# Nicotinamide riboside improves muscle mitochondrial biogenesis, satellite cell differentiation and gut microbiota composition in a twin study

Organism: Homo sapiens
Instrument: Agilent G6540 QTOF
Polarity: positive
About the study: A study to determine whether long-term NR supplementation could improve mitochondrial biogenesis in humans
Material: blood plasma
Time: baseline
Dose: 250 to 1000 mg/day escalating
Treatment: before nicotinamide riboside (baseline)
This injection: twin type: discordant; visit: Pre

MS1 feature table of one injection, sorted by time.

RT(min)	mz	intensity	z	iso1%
10.60	251.186	1.2e3	-	-
10.61	383.399	2.2e3	1	38
10.61	237.170	1.4e3	-	-
10.61	222.113	1.1e3	-	-
10.61	312.363	6.6e2	-	-
10.61	354.337	5.4e2	-	-
10.62	309.228	1.2e3	-	-
10.62	103.050	5.1e2	-	-
10.62	196.153	4.7e2	-	-
10.63	168.123	1.4e3	-	-
10.63	281.196	6.3e2	-	-
10.63	393.290	4.0e2	-	-
10.64	149.023	1.5e3	-	-
10.64	165.111	7.4e2	-	-
10.64	419.315	5.5e2	-	-
10.65	244.189	8.5e2	-	-
10.66	239.149	9.4e2	-	-
10.66	243.290	4.0e2	-	-
10.67	295.212	1.3e3	-	-
10.69	708.510	2.2e3	1	46
10.69	193.143	1.1e3	-	-
10.69	780.635	9.9e2	-	-
10.69	707.489	7.5e2	-	-
10.69	111.055	5.9e2	-	-
10.69	196.149	4.9e2	-	-
10.69	235.000	4.5e2	-	-
10.70	563.467	6.4e2	-	-
10.70	782.650	5.8e2	-	-
10.70	143.118	4.4e2	-	-
10.70	769.633	4.1e2	-	-
10.71	336.326	8.9e2	-	-
10.71	522.598	6.4e2	-	-
10.71	199.130	5.7e2	-	-
10.71	208.131	5.7e2	-	-
10.71	369.383	4.7e2	-	-
10.71	145.983	4.0e2	-	-
10.72	754.618	7.5e2	-	-
10.72	781.640	5.6e2	-	-
10.72	364.339	5.4e2	-	-
10.72	380.334	4.8e2	-	-
10.73	794.649	7.3e2	1	62
10.73	768.637	5.2e2	-	-
10.73	113.070	4.0e2	-	-
10.73	712.606	3.8e2	-	-
10.74	756.634	5.2e2	-	-
10.75	312.323	7.3e2	-	-
10.75	593.598	5.0e2	1	61
10.76	395.355	6.2e2	-	-
10.76	550.628	4.7e2	-	-
10.77	172.956	6.2e2	-	-
10.77	196.125	5.3e2	-	-
10.77	325.199	5.2e2	-	-
10.79	409.374	4.1e2	-	-
10.81	784.670	4.2e2	-	-
10.82	109.076	1.2e3	-	-
10.82	794.721	5.9e2	-	-
10.83	145.076	9.4e2	-	-
10.83	820.736	4.6e2	-	-
10.85	700.626	9.5e2	1	54
10.85	123.086	4.9e2	-	-
10.85	408.332	3.9e2	-	-
10.86	822.753	6.8e2	-	-
10.86	366.371	5.0e2	-	-
10.86	89.060	4.3e2	-	-
10.87	244.192	1.2e3	-	-
10.87	848.768	6.9e2	1	78
10.87	683.600	6.6e2	-	-
10.87	237.172	5.0e2	-	-
10.87	810.745	4.2e2	-	-
10.87	824.756	3.8e2	-	-
10.88	820.742	7.6e2	1	64
10.89	876.797	5.9e2	-	-
10.89	557.441	4.9e2	-	-
10.89	137.069	4.8e2	-	-
10.89	874.784	4.4e2	-	-
10.90	834.752	5.4e2	-	-
10.91	628.502	6.3e2	-	-
10.91	391.342	5.1e2	-	-
10.91	808.738	5.1e2	-	-
10.91	836.769	4.9e2	-	-
10.92	351.329	6.6e2	-	-
10.92	902.813	6.4e2	1	53
10.92	850.784	5.1e2	-	-
10.92	810.754	4.3e2	-	-
10.92	440.380	4.2e2	-	-
10.92	823.755	4.0e2	-	-
10.94	326.340	7.2e2	-	-
10.94	251.187	4.4e2	-	-
10.95	676.677	5.6e2	-	-
10.95	169.086	3.9e2	-	-
10.96	228.231	5.6e2	-	-
10.96	354.335	5.2e2	-	-
10.96	272.185	4.2e2	-	-
10.97	223.988	4.5e2	-	-
10.98	364.307	5.1e2	-	-
10.99	325.201	8.2e2	-	-
10.99	251.182	7.3e2	-	-
10.99	239.150	6.9e2	-	-
10.99	347.316	6.6e2	-	-
10.99	542.432	5.6e2	-	-
10.99	256.263	5.5e2	-	-
10.99	365.347	5.3e2	-	-
10.99	372.277	4.5e2	-	-
10.99	234.098	4.5e2	-	-
11.00	391.340	7.1e2	-	-
11.00	372.347	6.1e2	-	-
11.00	498.402	4.3e2	-	-
11.01	114.091	9.4e2	-	-
11.01	513.421	8.6e2	-	-
11.01	112.039	5.6e2	-	-
11.01	615.490	5.4e2	-	-
11.01	367.376	4.7e2	-	-
11.01	155.106	4.5e2	-	-
11.01	311.184	4.3e2	-	-
11.03	425.367	1.0e3	-	-
11.03	124.039	5.0e2	-	-
11.03	211.087	4.9e2	-	-
11.03	255.205	4.7e2	-	-
11.03	410.344	4.6e2	-	-
11.03	298.310	4.6e2	-	-
11.03	442.266	3.9e2	-	-
11.04	290.284	4.1e2	-	-
11.05	195.184	4.5e2	-	-
11.05	226.122	4.1e2	-	-
11.05	419.315	4.0e2	-	-
11.06	462.318	5.8e2	-	-
11.07	351.326	5.6e2	-	-
11.07	386.254	4.7e2	-	-
11.07	110.060	4.3e2	-	-
11.08	319.285	8.0e2	-	-
11.08	672.528	7.3e2	-	-
11.08	147.983	5.4e2	-	-
11.08	407.336	4.2e2	-	-
11.08	152.099	4.2e2	-	-
11.09	213.147	5.3e2	-	-
11.09	131.082	5.1e2	-	-
11.09	283.174	4.7e2	-	-
11.09	629.505	4.0e2	-	-
11.09	716.549	3.7e2	-	-
11.10	284.328	6.3e2	-	-
11.11	234.097	5.5e2	-	-
11.11	242.213	4.8e2	-	-
11.11	318.026	4.5e2	-	-
11.11	484.405	4.2e2	-	-
11.12	528.438	5.0e2	-	-
11.12	349.295	4.9e2	-	-
11.13	239.082	1.2e3	-	-
11.14	354.336	5.2e2	-	-
11.15	114.055	5.9e2	-	-
11.15	279.160	5.7e2	-	-
11.15	316.319	5.6e2	-	-
11.15	290.282	4.1e2	-	-
11.16	216.195	7.4e2	-	-
11.16	566.568	7.2e2	-	-
11.16	309.228	5.8e2	-	-
11.16	297.242	5.3e2	-	-
11.17	322.283	6.5e2	-	-
11.17	394.166	4.8e2	-	-
11.17	703.538	4.7e2	-	-
11.17	152.102	3.8e2	-	-
11.18	337.327	8.5e2	-	-
11.18	149.023	5.8e2	-	-
11.18	172.132	4.9e2	-	-
11.18	116.070	4.2e2	-	-
11.18	716.553	3.9e2	-	-
11.19	272.223	4.7e2	-	-
11.19	157.133	4.1e2	-	-
11.19	746.562	3.8e2	-	-
11.20	170.117	7.1e2	-	-
11.20	169.085	6.0e2	-	-
11.20	311.186	4.5e2	-	-
11.21	344.230	6.9e2	-	-
11.21	688.514	6.1e2	-	-
11.21	364.306	5.5e2	-	-
11.21	388.255	5.1e2	-	-
11.22	378.325	8.8e2	-	-
11.22	234.097	5.3e2	-	-
11.22	223.217	4.8e2	-	-
11.22	294.252	3.8e2	-	-
11.23	277.199	8.6e2	-	-
11.23	402.358	6.9e2	-	-
11.23	256.174	5.6e2	-	-
11.24	213.147	5.6e2	-	-
11.24	228.230	5.4e2	-	-
11.24	230.176	5.3e2	-	-
11.24	760.576	4.5e2	-	-
11.24	714.582	4.3e2	-	-
11.25	137.070	7.9e2	-	-
11.25	454.376	7.8e2	-	-
11.25	645.491	4.2e2	-	-
11.25	283.281	4.1e2	-	-
11.26	391.344	8.7e2	-	-
11.26	372.275	8.4e2	-	-
11.26	206.138	7.1e2	-	-
11.26	528.430	4.9e2	-	-
11.27	601.471	7.6e2	-	-
11.27	252.122	5.5e2	-	-
11.27	228.158	5.5e2	-	-
11.27	758.570	4.5e2	-	-
11.28	309.298	1.0e3	-	-
